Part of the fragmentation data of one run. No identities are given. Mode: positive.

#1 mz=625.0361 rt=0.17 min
477.9890/5 540.0063/11 558.0174/4 622.0288/100 623.0322/18

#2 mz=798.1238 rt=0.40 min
160.0763/100 161.0792/11 177.1032/17 622.0291/18 623.0313/4

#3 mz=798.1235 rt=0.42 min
160.0760/100 161.0795/13 177.1026/19 622.0287/20 623.0319/3

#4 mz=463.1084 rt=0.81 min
163.0379/33 228.0382/13 231.1315/8 243.0471/100 244.0498/7

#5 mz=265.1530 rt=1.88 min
89.0393/6 117.0337/31 123.0443/3 134.0358/4 145.0289/100 146.0322/7 149.0603/24 177.0550/93 178.0578/7

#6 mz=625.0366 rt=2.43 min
475.9935/3 477.9887/5 540.0062/12 558.0167/5 622.0289/100 623.0318/17

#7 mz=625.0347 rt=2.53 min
477.9887/5 540.0060/12 558.0170/4 622.0289/100 623.0319/18

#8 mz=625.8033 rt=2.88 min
393.9696/5 455.9869/4 475.9948/4 477.9890/6 540.0058/13 541.0066/9 558.0151/4 559.0189/4 622.0284/57 623.0317/100 624.0341/16

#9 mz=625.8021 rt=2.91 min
393.9705/3 455.9872/3 475.9948/3 477.9918/6 478.9915/3 540.0063/10 541.0100/10 558.0170/4 559.0175/4 622.0284/60 623.0316/100 624.0343/19

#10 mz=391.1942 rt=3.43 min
229.1424/12 391.1942/100

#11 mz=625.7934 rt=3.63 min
393.9719/4 457.2054/18 457.7096/9 458.2111/3 475.9937/4 477.9890/5 535.7603/38 536.2632/30 536.7635/9 540.0070/13 541.0102/8 544.7620/3 558.0186/4 559.0144/3 592.3856/6 610.3983/3 616.7864/9 617.2885/5 622.0289/57 623.0306/100 624.0338/18 625.7946/9

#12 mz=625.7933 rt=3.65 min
393.9710/3 413.9789/3 477.9899/5 535.7628/5 536.2623/3 540.0058/11 541.0070/8 558.0174/4 559.0200/3 622.0290/59 623.0327/100 624.0336/17

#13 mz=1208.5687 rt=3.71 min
136.0776/7 163.0649/5 272.1899/6 303.0512/17 392.2966/5 649.1034/4 1028.5088/18 1029.5226/12 1046.5125/52 1047.5084/22 1048.5194/12 1190.5740/7 1208.5740/100

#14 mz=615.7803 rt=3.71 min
85.0297/3 303.0505/96 304.0538/100 305.0560/49 306.0587/7

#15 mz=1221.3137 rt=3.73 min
303.0504/100 304.0537/15 465.1029/15 466.1063/4

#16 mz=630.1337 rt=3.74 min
85.0291/7 158.9968/9 177.0071/6 185.0114/6 201.0068/7 219.0185/20 237.0290/6 303.0504/100 304.0562/15 324.0256/13 325.0299/18 331.1003/78 332.1035/7 334.0639/23 340.9942/5 347.0634/7 359.0061/9 365.0811/6 377.0193/20 395.0303/24 396.0327/6 419.0316/15 430.3333/10 476.0789/9 487.0826/8 503.0504/19 536.2628/5 592.3781/6

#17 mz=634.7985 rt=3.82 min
85.0288/5 97.0297/4 127.0402/6 145.0496/10 161.1326/4 163.0607/4 255.2122/9 273.2224/7 430.3322/7 457.2070/40 457.7087/20 458.2115/4 535.7610/100 536.2631/57 536.7648/21 537.2663/5 544.7658/8 545.2679/7 592.3872/13 593.3872/5 610.3984/10 611.3981/4 616.7867/15 617.2891/11 617.7917/7 625.7917/21 626.2960/15 626.7958/5

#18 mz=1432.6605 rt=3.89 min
145.0519/1 163.0402/1 163.0602/1 255.2132/1 273.2268/1 295.1040/1 325.1162/1 412.3217/1 472.3376/2 490.3540/1 592.3802/1 814.4624/1 815.4550/1 976.4935/1 1030.5232/2 1031.5237/2 1048.5292/1 1049.5376/1 1090.5402/3 1091.5343/2 1092.5541/1 1210.6173/1 1372.6339/11 1373.6410/6 1374.6525/3 1375.6349/1 1430.6461/2 1432.6567/100

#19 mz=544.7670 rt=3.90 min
85.0295/5 115.0388/3 127.0393/3 145.0506/8 147.1193/3 159.1193/4 161.1328/9 163.0388/4 163.0584/4 255.2091/8 273.2258/5 430.3310/18 431.3359/6 448.3428/10 449.3481/3 457.2073/50 457.7086/22 458.2070/9 512.2461/3 527.2629/4 535.7612/100 536.2630/69 536.7639/26 537.2662/4 544.7638/8

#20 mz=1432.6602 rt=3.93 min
145.0506/5 163.0619/4 287.0522/6 295.1027/4 325.1230/6 412.3210/3 443.3150/12 444.3136/3 605.3656/7 652.4120/4 1090.5417/3 1270.6132/5 1271.6085/6 1370.6094/3 1372.6263/8 1373.6553/6 1430.6436/32 1432.6560/100

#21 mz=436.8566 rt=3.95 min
147.0455/16 153.0188/42 154.0193/3 261.0319/4 273.0764/100 274.0803/12 363.0592/4 381.0706/3

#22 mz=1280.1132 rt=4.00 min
1030.5223/4 1090.5427/4 1210.5868/22 1211.5901/14 1212.5941/6 1270.6077/100 1271.6115/66 1272.6146/28 1273.6169/9

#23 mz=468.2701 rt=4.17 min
127.0388/3 140.1091/5 145.0525/3 161.1325/3 162.1274/25 347.0943/4 391.1855/9 414.3340/6 432.3467/23 433.3502/6 452.7372/17 453.2368/7 461.7431/100 462.2438/31 462.7461/8

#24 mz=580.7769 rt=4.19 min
121.0662/4 145.0531/4 161.1308/9 255.2107/15 256.2159/3 435.2750/8 457.2072/3 472.2109/6 491.3620/3 541.7595/4 542.2648/6 542.7675/3 550.7681/9 551.2663/6 560.3911/6 561.4055/5 578.4058/100

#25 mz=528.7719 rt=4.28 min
119.0881/5 161.1321/6 255.2098/7 273.0780/5 416.3496/7 457.2124/10 457.7108/5 459.7267/5 479.1405/4 519.7678/4 520.2673/7 525.7498/100 526.2511/71 526.7522/45 527.2527/10 528.7736/35

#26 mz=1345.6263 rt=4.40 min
163.0605/4 273.2226/4 295.1023/7 325.1137/4 413.3058/4 415.3214/100 416.3249/31 417.3338/13 418.3391/3 577.3736/14 578.3775/5 579.3879/3

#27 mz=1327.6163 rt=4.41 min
145.0496/5 163.0610/8 181.1220/5 259.0811/3 295.1029/10 325.1133/6 397.3111/7 399.3268/5 415.3216/100 416.3243/28 417.3367/34 418.3401/7 577.3732/17 578.3792/5 579.3898/13 580.3931/4 709.4162/7

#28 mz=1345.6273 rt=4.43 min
163.0609/6 295.1014/6 401.3456/5 415.3220/100 416.3262/26 417.3344/14 418.3376/3 577.3760/15 578.3804/3

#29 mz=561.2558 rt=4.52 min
145.0507/6 161.1333/10 219.0181/6 255.2102/48 256.2132/7 261.0271/6 263.0605/7 272.0648/9 273.2222/8 276.9979/5 279.0403/17 297.0296/6 345.0497/9 363.0618/21 381.0714/16 381.3219/6 399.3270/10 423.0806/100 424.0878/17 441.0919/75 442.0967/14 457.2039/7 457.7105/10 471.2245/10 527.7637/14 528.2643/29 528.7635/9 561.2602/25

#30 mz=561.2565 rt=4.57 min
121.1003/7 145.0503/7 149.0968/7 161.1351/16 255.2100/24 273.2229/7 279.0382/8 363.0617/8 381.0723/10 423.0818/53 441.0942/36 442.0986/8 457.2058/43 457.7085/38 458.2136/19 471.2254/9 471.7226/8 519.2549/12 519.7563/12 520.2565/7 527.7632/49 528.2653/100 528.7679/43 529.2708/13 535.7609/7 558.2754/13 558.7773/10 561.2554/13

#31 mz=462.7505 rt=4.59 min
161.1329/6 163.0406/4 179.0313/3 255.2126/8 273.2121/3 391.1863/28 391.6877/12 392.1923/7 416.3484/13 417.3537/6 453.7469/9 454.2446/11 462.7494/100

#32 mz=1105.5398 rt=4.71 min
273.2221/5 1032.5425/5 1103.5339/10 1105.5319/100

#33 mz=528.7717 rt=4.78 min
145.0518/5 147.1179/7 255.2098/10 256.2287/5 273.2225/5 457.2091/22 519.7632/9 520.2636/11 528.7710/100

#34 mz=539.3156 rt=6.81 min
104.1073/28 146.9816/23 337.2737/13 439.2222/5 483.2474/100 484.2532/18 537.3062/10

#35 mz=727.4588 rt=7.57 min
727.4597/100

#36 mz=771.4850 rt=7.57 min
771.4861/100

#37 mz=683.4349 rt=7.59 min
683.3446/1 683.4331/100

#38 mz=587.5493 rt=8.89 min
585.3887/5 587.5490/100

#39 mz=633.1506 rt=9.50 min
242.8411/5 355.0716/6 633.1509/100

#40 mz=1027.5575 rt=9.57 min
681.3431/4 721.3489/3 959.5747/100 960.5684/56 961.5847/16 1025.7346/3

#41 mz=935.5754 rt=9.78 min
158.9757/5 769.4769/8 935.5693/100

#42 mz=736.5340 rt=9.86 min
120.9679/2 148.9952/2 164.0090/5 184.0760/2 306.2737/2 575.5072/4 576.5125/1 597.4837/5 598.4909/2 611.4905/2 695.4641/5 696.4655/2 733.5375/1 736.5338/100

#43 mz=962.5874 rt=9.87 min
681.3452/7 683.3665/9 684.3689/3 736.5366/3 962.5895/100

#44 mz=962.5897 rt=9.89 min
681.3475/9 682.3434/3 683.3611/9 684.3616/3 736.5373/8 737.5349/4 799.5359/3 962.5887/100

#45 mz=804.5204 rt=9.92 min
736.5318/100 736.6163/4 737.5391/43 738.5444/15 743.4605/5 745.4764/13

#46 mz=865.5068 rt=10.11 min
519.2937/9 797.5186/100 798.5196/55 799.5204/13

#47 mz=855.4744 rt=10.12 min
519.2908/8 520.3020/5 797.5160/100 798.5188/61 799.5251/11

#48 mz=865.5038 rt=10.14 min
323.1957/3 519.2905/13 559.2835/6 797.5162/100 798.5206/58 799.5235/13 819.4947/5

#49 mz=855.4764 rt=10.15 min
283.0190/11 519.2932/9 720.5443/8 797.5175/100 798.5216/62 799.5215/7 800.5158/5

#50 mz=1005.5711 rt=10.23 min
937.5877/100 938.5895/55 939.5947/14 940.5778/5

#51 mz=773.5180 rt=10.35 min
184.0735/12 195.0041/4 467.2595/4 495.2981/13 496.2994/4 519.2959/14 521.3008/3 631.5599/3 651.4622/4 770.4805/8 771.4953/15 771.5898/5 773.5186/100

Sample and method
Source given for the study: food metagenome
Acquired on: maXis
Preparation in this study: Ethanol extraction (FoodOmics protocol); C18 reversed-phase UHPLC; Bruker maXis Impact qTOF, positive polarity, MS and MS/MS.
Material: tomato
Extract: ethanol
Method: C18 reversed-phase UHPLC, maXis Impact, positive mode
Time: Day 2
Data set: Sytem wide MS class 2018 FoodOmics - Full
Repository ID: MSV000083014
